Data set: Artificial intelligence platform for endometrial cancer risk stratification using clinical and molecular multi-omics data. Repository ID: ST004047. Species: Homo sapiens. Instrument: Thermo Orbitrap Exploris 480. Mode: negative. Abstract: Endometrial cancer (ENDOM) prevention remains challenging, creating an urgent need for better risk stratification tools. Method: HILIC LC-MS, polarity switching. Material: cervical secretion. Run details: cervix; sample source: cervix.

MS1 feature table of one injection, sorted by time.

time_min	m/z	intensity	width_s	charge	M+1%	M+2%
0.95	328.231	4.9e5	3	-	-	-
0.95	265.157	3.6e5	3	-	-	-
0.95	210.150	3.6e5	8	-	-	-
0.95	227.165	3.2e5	9	-	-	-
0.95	249.019	2.5e5	6	-	-	-
0.95	380.221	2.4e5	5	-	-	-
0.95	285.244	2.2e5	5	-	-	-
0.95	155.046	2.0e5	7	-	-	-
0.96	243.045	2.6e6	8	1	12	-
0.96	236.105	1.7e6	5	-	-	-
0.96	173.046	1.1e6	8	-	-	-
0.96	431.317	8.1e5	7	-	-	-
0.96	225.111	7.0e5	7	-	-	-
0.96	315.254	6.6e5	5	-	-	-
0.96	314.216	5.8e5	3	-	-	-
0.96	129.031	5.5e5	16	-	-	-
0.96	220.147	4.2e5	7	-	-	-
0.96	327.218	4.2e5	11	-	-	-
0.96	120.975	4.0e5	11	-	-	-
0.96	576.471	3.9e5	9	-	-	-
0.96	561.487	3.8e5	13	-	-	-
0.96	152.002	3.7e5	9	-	-	-
0.96	448.352	3.3e5	12	-	-	-
0.96	451.284	3.2e5	3	-	-	-
0.96	321.112	3.1e5	3	-	-	-
0.96	419.317	3.1e5	4	-	-	-
0.96	855.503	3.0e5	7	-	-	-
0.96	534.284	2.8e5	3	-	-	-
0.96	547.437	2.2e5	7	-	-	-
0.97	346.260	2.3e6	11	-	-	-
0.97	241.040	1.8e6	13	-	-	-
0.97	445.332	1.7e6	26	-	-	-
0.97	183.030	1.7e6	11	-	-	-
0.97	187.134	1.6e6	4	-	-	-
0.97	559.473	1.1e6	7	1	44	-
0.97	151.007	1.0e6	9	-	-	-
0.97	501.395	9.2e5	9	1	30	-
0.97	473.364	8.3e5	9	1	31	-
0.97	221.082	7.4e5	5	-	-	-
0.97	149.003	7.4e5	7	-	-	-
0.97	241.181	6.4e5	5	-	-	-
0.97	296.187	6.2e5	6	-	-	-
0.97	528.273	6.1e5	3	-	-	-
0.97	164.002	5.1e5	8	-	-	-
0.97	529.426	5.0e5	11	-	-	-
0.97	267.197	4.7e5	9	-	-	-
0.97	579.440	4.5e5	9	-	-	-
0.97	239.165	4.4e5	11	-	-	-
0.97	549.452	4.4e5	16	-	-	-
0.97	447.134	4.2e5	4	-	-	-
0.97	433.238	4.1e5	7	-	-	-
0.97	298.238	4.0e5	8	-	-	-
0.97	228.161	3.8e5	7	-	-	-
0.97	545.421	3.6e5	9	-	-	-
0.97	615.461	3.5e5	10	-	-	-
0.97	173.118	3.4e5	15	-	-	-
0.97	130.096	3.2e5	9	-	-	-
0.97	238.003	3.2e5	13	-	-	-
0.97	433.332	3.0e5	5	-	-	-
0.97	227.129	2.9e5	10	-	-	-
0.97	287.223	2.8e5	13	-	-	-
0.97	237.019	2.8e5	5	-	-	-
0.97	208.065	2.7e5	9	-	-	-
0.97	121.992	2.6e5	30	-	-	-
0.97	197.043	2.5e5	7	-	-	-
0.97	100.040	2.5e5	17	-	-	-
0.97	186.077	2.4e5	7	-	-	-
0.98	557.458	2.7e6	8	1	44	-
0.98	218.024	1.8e6	27	-	-	-
0.98	165.092	1.8e6	8	-	-	-
0.98	103.004	1.7e6	11	-	-	-
0.98	124.007	1.6e6	14	-	-	-
0.98	593.479	1.6e6	9	-	-	-
0.98	213.150	1.2e6	5	-	-	-
0.98	508.305	1.1e6	4	-	-	-
0.98	216.124	9.2e5	5	-	-	-
0.98	99.009	8.3e5	13	-	-	-
0.98	182.013	7.3e5	9	-	-	-
0.98	231.064	6.8e5	5	-	-	-
0.98	181.018	5.3e5	6	-	-	-
0.98	183.066	4.4e5	7	-	-	-
0.98	345.073	4.1e5	10	-	-	-
0.98	467.374	3.6e5	7	-	-	-
0.98	145.014	3.4e5	25	-	-	-
0.98	155.108	3.2e5	7	-	-	-
0.98	258.135	3.2e5	7	-	-	-
0.98	177.092	3.1e5	6	-	-	-
0.98	123.020	3.1e5	15	-	-	-
0.98	253.029	3.0e5	6	-	-	-
0.98	312.226	3.0e5	5	-	-	-
0.98	198.114	3.0e5	15	-	-	-
0.98	183.992	2.7e5	9	-	-	-
0.98	228.124	2.6e5	13	-	-	-
0.98	443.316	2.5e5	8	-	-	-
0.98	435.347	2.2e5	5	-	-	-
0.99	506.289	8.1e5	5	-	-	-
0.99	201.979	7.5e5	14	-	-	-
0.99	421.332	4.2e5	17	-	-	-
0.99	161.046	4.1e5	15	-	-	-
0.99	127.077	3.8e5	36	-	-	-
0.99	238.039	3.6e5	12	-	-	-
0.99	191.013	3.5e5	10	-	-	-
0.99	125.097	2.8e5	6	-	-	-
0.99	485.327	2.4e5	8	-	-	-
0.99	137.036	2.4e5	11	-	-	-
0.99	301.083	2.0e5	3	-	-	-
1.00	605.406	1.5e6	4	1	37	-
1.00	427.300	1.2e6	10	1	28	-
1.00	470.349	1.0e6	4	-	-	-
1.00	385.290	7.3e5	6	-	-	-
1.00	471.349	5.1e5	7	-	-	-
1.00	555.442	3.6e5	7	-	-	-
1.00	406.147	3.2e5	9	-	-	-
1.00	465.359	2.9e5	9	-	-	-
1.00	531.442	2.6e5	9	-	-	-
1.00	182.119	2.5e5	5	-	-	-
1.00	135.031	2.3e5	4	-	-	-
1.00	213.113	2.3e5	7	-	-	-
1.00	247.095	2.2e5	5	-	-	-
1.00	374.219	2.1e5	9	-	-	-
1.01	134.047	1.8e6	23	-	-	-
1.01	196.011	1.4e6	35	-	-	-
1.01	457.151	6.3e5	10	-	-	-
1.01	591.391	5.5e5	5	-	-	-
1.01	256.013	4.2e5	25	-	-	-
1.01	535.400	3.4e5	3	-	-	-
1.01	469.332	3.0e5	9	-	-	-
1.01	363.253	2.9e5	5	-	-	-
1.01	381.241	2.1e5	3	-	-	-
1.02	429.301	1.6e6	10	1	37	-
1.02	178.051	5.8e5	19	-	-	-
1.02	256.192	4.6e5	5	-	-	-
1.02	212.024	4.3e5	8	-	-	-
1.02	173.984	2.1e5	7	-	-	-
1.03	204.034	4.1e5	18	-	-	-
1.03	248.988	3.6e5	6	-	-	-
1.03	185.130	3.3e5	11	-	-	-
1.03	298.138	3.1e5	9	-	-	-
1.03	537.222	2.1e5	5	-	-	-
1.03	209.012	2.1e5	5	-	-	-
1.03	443.171	2.0e5	5	-	-	-
1.03	124.040	1.7e5	4	-	-	-
1.05	134.061	6.7e5	19	-	-	-
1.05	254.623	4.5e5	9	-	-	-
1.05	134.981	4.3e5	5	-	-	-
1.05	211.095	3.7e5	7	-	-	-
1.05	168.999	2.7e5	15	-	-	-
1.05	113.996	2.0e5	5	-	-	-
1.06	480.273	2.8e5	8	-	-	-
1.06	338.240	2.6e5	4	-	-	-
1.06	504.274	2.5e5	3	-	-	-
1.06	427.216	2.5e5	5	-	-	-
1.06	178.984	2.2e5	4	-	-	-
1.06	244.083	2.1e5	5	-	-	-
1.06	88.012	1.7e5	7	-	-	-
1.07	197.079	1.0e6	17	-	-	-
1.07	204.124	9.2e5	14	-	-	-
1.07	265.181	3.2e5	16	-	-	-
1.07	254.907	2.5e5	7	-	-	-
1.07	176.998	2.3e5	6	-	-	-
1.07	215.140	2.3e5	3	-	-	-
1.07	167.119	2.2e5	7	-	-	-
1.07	215.093	2.0e5	11	-	-	-
1.08	129.019	2.3e6	7	-	-	-
1.08	85.030	1.2e6	7	-	-	-
1.08	100.988	6.2e5	9	-	-	-
1.08	143.035	1.6e5	4	-	-	-
1.09	285.182	1.7e6	23	1	20	-
1.09	209.155	9.6e5	15	-	-	-
1.09	125.036	4.5e5	22	-	-	-
1.09	198.992	2.3e5	5	-	-	-
1.09	155.046	2.2e5	9	-	-	-
1.09	112.052	1.9e5	8	-	-	-
1.09	578.486	1.5e5	7	-	-	-
1.10	218.031	8.8e5	9	-	-	-
1.10	551.386	2.3e5	3	-	-	-
1.10	127.040	2.0e5	4	-	-	-
1.10	204.067	2.0e5	3	-	-	-
1.11	170.997	2.1e6	8	-	-	-
1.11	585.184	5.5e5	17	-	-	-
1.11	147.030	3.5e5	17	-	-	-
1.11	262.094	2.3e5	7	-	-	-
1.11	175.025	2.3e5	14	-	-	-
1.12	299.007	8.2e5	7	-	-	-
1.12	136.000	7.1e5	5	-	-	-
1.12	393.015	2.9e5	7	-	-	-
1.12	367.358	1.8e5	9	-	-	-
1.12	420.261	1.6e5	5	-	-	-
1.13	449.170	8.7e5	19	-	-	-
1.13	118.927	8.5e5	39	-	-	-
1.13	524.167	3.9e5	17	-	-	-
1.13	525.172	2.7e5	13	-	-	-
1.13	630.336	2.1e5	3	-	-	-
1.13	161.003	2.1e5	5	-	-	-
1.13	153.031	2.1e5	13	-	-	-
1.13	496.248	1.6e5	5	-	-	-
1.15	127.999	1.1e6	13	-	-	-
1.15	245.021	1.0e6	14	-	-	-
1.15	253.145	6.6e5	16	-	-	-
1.15	194.049	5.0e5	19	-	-	-
1.15	429.119	3.6e5	17	-	-	-
1.15	495.406	3.6e5	28	-	-	-
1.15	357.258	2.9e5	7	-	-	-
1.15	786.507	2.5e5	14	-	-	-
1.15	331.268	2.2e5	13	-	-	-
1.15	253.998	2.2e5	7	-	-	-
1.15	114.936	2.0e5	15	-	-	-
1.15	417.301	2.0e5	5	-	-	-
1.16	301.043	1.8e6	15	1	28	-
1.16	247.996	1.2e6	13	-	-	-
1.16	185.000	7.8e5	13	-	-	-
1.16	270.208	6.8e5	5	-	-	-
1.16	164.015	6.3e5	10	-	-	-
1.16	119.035	5.5e5	15	-	-	-
1.16	262.943	5.1e5	10	-	-	-
1.16	220.029	3.8e5	18	-	-	-
1.16	151.051	3.5e5	14	-	-	-
1.16	220.977	3.5e5	11	-	-	-
1.16	179.056	2.6e5	18	-	-	-
1.16	535.033	2.5e5	5	-	-	-
1.16	168.103	2.5e5	7	-	-	-
1.16	285.207	2.3e5	9	-	-	-
1.16	249.019	1.8e5	5	-	-	-
1.17	365.000	1.6e6	9	-	-	-
1.17	137.007	8.0e5	11	-	-	-
1.17	282.029	7.9e5	42	-	-	-
1.17	82.961	6.1e5	11	-	-	-
1.17	446.336	5.6e5	19	-	-	-
1.17	322.015	3.4e5	9	-	-	-
1.17	256.997	3.3e5	24	-	-	-
1.17	297.028	2.6e5	7	-	-	-
1.17	95.980	1.8e5	9	-	-	-
1.17	705.177	1.7e5	5	-	-	-
1.18	73.030	2.2e6	35	-	-	-
1.18	216.985	2.0e6	11	-	-	-
1.18	205.029	1.8e6	17	-	-	-
1.18	244.933	9.8e5	11	-	-	-
1.18	327.044	8.8e5	7	-	-	-
1.18	164.018	7.8e5	10	-	-	-
1.18	83.014	7.2e5	8	-	-	-
1.18	81.953	5.0e5	13	-	-	-
1.18	119.982	3.6e5	34	-	-	-
1.18	137.005	3.1e5	13	-	-	-
1.18	647.184	2.9e5	15	-	-	-
1.18	328.034	2.4e5	22	-	-	-
1.18	139.015	2.3e5	14	-	-	-
1.18	374.079	2.2e5	13	-	-	-
1.18	858.522	1.5e5	4	-	-	-
1.19	71.014	1.6e6	9	-	-	-
1.19	351.021	5.3e5	9	-	-	-
1.19	321.112	4.2e5	20	-	-	-
1.19	160.991	3.3e5	8	-	-	-
1.19	166.018	3.3e5	11	-	-	-
1.19	197.118	3.0e5	9	-	-	-
1.19	158.912	2.6e5	8	-	-	-
1.19	205.035	2.4e5	11	-	-	-
1.19	859.532	2.4e5	9	-	-	-
1.19	112.023	2.3e5	17	-	-	-
1.19	234.996	2.0e5	10	-	-	-
1.19	163.004	1.9e5	5	-	-	-
1.19	339.327	1.8e5	8	-	-	-
1.20	493.196	5.0e5	22	-	-	-
1.20	441.240	2.5e5	9	-	-	-
1.21	302.035	8.8e5	15	-	-	-
1.21	120.975	3.8e5	16	-	-	-
1.21	136.016	2.3e5	5	-	-	-
1.21	301.084	2.3e5	9	-	-	-
1.21	114.056	2.0e5	10	-	-	-
1.21	152.002	1.7e5	5	-	-	-
1.22	166.994	1.6e6	89	-	-	-
1.22	120.979	1.1e6	60	-	-	-
1.22	201.958	1.0e6	32	-	-	-
1.22	431.317	5.4e5	14	1	41	-
1.22	121.980	3.5e5	58	-	-	-
1.22	119.970	3.4e5	30	-	-	-
1.22	257.078	3.3e5	11	-	-	-
1.22	297.113	3.2e5	23	-	-	-
1.22	187.061	2.8e5	18	-	-	-
1.22	213.053	2.3e5	5	-	-	-
1.22	263.970	2.2e5	10	-	-	-
1.22	159.030	2.2e5	5	-	-	-
1.23	307.037	5.5e5	13	-	-	-
1.23	163.027	5.4e5	4	-	-	-
1.23	148.040	5.3e5	46	-	-	-
1.23	765.508	2.8e5	11	-	-	-
1.23	259.095	2.2e5	9	-	-	-
1.23	474.367	1.9e5	13	-	-	-
1.24	206.013	1.1e6	22	-	-	-
1.24	302.936	3.4e5	10	-	-	-
1.24	868.606	1.9e5	9	-	-	-
1.24	138.020	1.9e5	13	-	-	-
1.24	149.057	1.5e5	7	-	-	-
1.26	135.945	5.0e5	54	-	-	-
1.26	215.140	2.3e5	7	-	-	-
1.26	578.487	2.0e5	7	-	-	-
1.26	306.065	1.8e5	4	-	-	-
1.27	115.015	1.2e6	13	-	-	-
1.27	255.088	6.5e5	26	-	-	-
1.27	425.364	3.3e5	21	-	-	-
1.27	116.934	2.6e5	9	-	-	-
1.27	768.553	2.2e5	5	-	-	-
1.27	783.518	2.2e5	5	-	-	-
1.27	592.466	2.0e5	6	-	-	-
1.27	249.580	2.0e5	5	-	-	-
1.27	294.181	2.0e5	13	-	-	-
1.27	252.019	1.7e5	3	-	-	-
1.28	122.033	1.7e6	8	-	-	-
1.28	191.020	5.1e5	20	-	-	-
1.28	275.031	3.6e5	18	-	-	-
1.28	208.029	3.3e5	19	-	-	-
1.28	254.034	2.5e5	12	-	-	-
1.29	117.929	2.8e6	38	-	-	-
1.29	305.137	2.3e5	11	-	-	-
1.30	109.041	1.0e6	40	-	-	-
1.30	145.051	4.7e5	7	-	-	-
1.30	163.027	2.4e5	5	-	-	-
1.30	182.022	2.3e5	9	-	-	-
1.30	172.098	1.6e5	5	-	-	-
1.30	433.333	1.5e5	4	-	-	-
1.31	231.064	6.7e5	19	-	-	-
1.31	146.046	2.6e5	11	-	-	-
1.31	122.982	2.0e5	5	-	-	-
1.31	246.019	1.7e5	5	-	-	-
1.31	167.119	1.7e5	5	-	-	-
1.32	293.080	3.4e5	14	-	-	-
1.32	502.271	2.6e5	7	-	-	-
1.32	615.461	2.2e5	5	-	-	-
1.33	171.066	2.7e6	15	1	9	-
1.34	232.999	1.3e6	11	-	-	-
1.34	248.035	5.7e5	15	-	-	-
1.34	574.456	3.6e5	29	-	-	-
1.34	108.997	2.7e5	11	-	-	-
1.34	236.023	2.4e5	15	-	-	-
1.34	152.035	2.1e5	9	-	-	-
1.34	343.086	1.9e5	5	-	-	-
1.34	234.064	1.7e5	3	-	-	-
1.34	597.450	1.4e5	3	-	-	-
1.35	277.123	2.6e6	22	-	-	-
1.35	497.167	5.7e5	19	1	29	-
1.35	409.217	4.4e5	17	-	-	-
1.35	537.222	2.6e5	20	-	-	-
1.35	183.992	2.4e5	18	-	-	-
1.35	96.977	2.3e5	15	-	-	-
1.35	519.150	2.3e5	9	-	-	-
1.37	249.077	5.5e5	23	-	-	-
1.37	211.036	5.2e5	20	-	-	-
1.37	203.050	2.2e5	5	-	-	-
1.37	205.988	1.8e5	4	-	-	-
1.38	439.343	1.9e5	9	-	-	-
1.39	248.582	1.6e6	28	-	-	-
1.39	304.134	1.5e6	21	-	-	-
1.39	193.029	1.1e6	36	-	-	-
1.39	99.926	7.5e5	67	-	-	-
1.39	146.966	3.4e5	12	-	-	-
1.40	99.009	1.1e6	5	-	-	-
1.40	234.044	6.2e5	24	-	-	-
1.41	265.048	6.7e5	18	-	-	-
1.41	520.409	1.9e5	8	-	-	-
1.41	205.036	1.8e5	5	-	-	-
1.42	184.000	9.8e5	7	-	-	-
1.42	848.580	3.8e5	12	1	56	-
1.42	126.996	3.3e5	30	-	-	-
1.43	296.082	3.2e5	12	-	-	-
1.43	98.939	2.8e5	25	-	-	-
1.43	253.106	2.3e5	15	-	-	-
1.44	73.030	2.0e6	35	-	-	-
1.44	140.010	6.4e5	7	-	-	-
1.44	315.254	5.5e5	17	-	-	-
1.44	463.343	4.3e5	30	-	-	-
1.44	389.270	3.6e5	18	-	-	-
1.44	118.918	2.9e5	77	-	-	-
1.44	219.007	2.8e5	19	-	-	-
1.44	241.083	2.6e5	8	-	-	-
1.45	99.009	2.2e6	9	-	-	-
1.45	203.033	1.9e6	32	-	-	-
1.45	136.040	1.4e6	16	-	-	-
1.45	103.004	1.3e6	19	-	-	-
1.45	139.040	1.2e6	8	-	-	-
1.45	484.365	1.2e6	17	-	-	-
1.45	307.228	1.0e6	13	-	-	-
1.45	213.150	9.6e5	16	-	-	-
1.45	220.147	7.2e5	19	-	-	-
1.45	467.374	5.8e5	14	-	-	-
1.45	101.934	5.2e5	51	-	-	-
1.45	310.174	5.0e5	15	-	-	-
1.45	489.358	5.0e5	28	-	-	-
1.45	142.066	4.3e5	19	-	-	-
1.45	241.574	4.3e5	12	-	-	-
1.45	278.126	4.3e5	17	-	-	-
1.45	256.192	4.3e5	4	-	-	-
1.45	326.198	4.2e5	18	-	-	-
1.45	284.054	3.8e5	17	-	-	-
1.45	295.228	3.7e5	12	-	-	-
1.45	113.061	3.6e5	19	-	-	-
1.45	92.051	3.2e5	22	-	-	-
1.45	144.030	3.1e5	26	-	-	-
1.45	205.108	2.9e5	17	-	-	-
1.45	100.040	2.8e5	25	-	-	-
1.45	229.145	2.5e5	3	-	-	-
1.45	141.092	2.3e5	7	-	-	-
